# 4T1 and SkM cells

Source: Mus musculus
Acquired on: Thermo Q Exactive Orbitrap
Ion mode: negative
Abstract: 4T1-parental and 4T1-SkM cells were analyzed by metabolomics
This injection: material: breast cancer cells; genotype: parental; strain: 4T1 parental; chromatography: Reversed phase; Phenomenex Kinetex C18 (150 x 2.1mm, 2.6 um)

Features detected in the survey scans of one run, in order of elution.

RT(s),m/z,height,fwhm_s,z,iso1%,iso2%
192,238.084,6.2e3,6,-,-,-
192,250.085,5.7e3,3,-,-,-
192,171.041,5.6e3,6,-,-,-
192,221.103,3.9e3,3,-,-,-
192,677.449,4.4e3,27,-,-,-
193,459.327,1.4e4,3,-,-,-
193,495.301,4.5e3,11,-,-,-
193,166.993,3.5e3,12,-,-,-
193,139.937,9.6e3,23,-,-,-
193,115.014,6.7e3,7,-,-,-
193,85.003,5.5e3,3,-,-,-
194,451.325,2.4e4,29,-,-,-
194,307.195,4.8e3,31,-,-,-
194,282.252,3.8e3,8,-,-,-
194,267.233,2.8e3,5,-,-,-
194,171.047,2.7e3,5,-,-,-
194,99.924,1.4e4,4,-,-,-
194,198.931,7.5e3,19,-,-,-
194,184.937,5.1e3,23,-,-,-
194,138.940,3.9e3,9,-,-,-
194,184.915,3.4e3,10,-,-,-
194,201.957,3.4e3,6,-,-,-
194,535.351,3.1e3,6,-,-,-
194,78.917,3.1e3,4,-,-,-
194,394.299,3.1e3,11,-,-,-
194,287.080,3.0e3,6,-,-,-
194,283.104,2.6e3,8,-,-,-
195,98.011,8.8e3,12,-,-,-
195,207.042,4.8e3,6,-,-,-
195,176.057,4.7e3,13,-,-,-
195,595.422,4.0e3,14,-,-,-
195,158.911,2.8e3,4,-,-,-
196,248.582,1.8e4,2,-,-,-
196,66.008,1.7e4,7,-,-,-
196,369.258,1.1e4,46,-,-,-
196,100.998,9.6e3,9,-,-,-
196,246.122,8.9e3,11,-,-,-
196,125.899,6.7e3,4,-,-,-
196,154.946,4.4e3,27,-,-,-
196,669.298,4.2e3,4,-,-,-
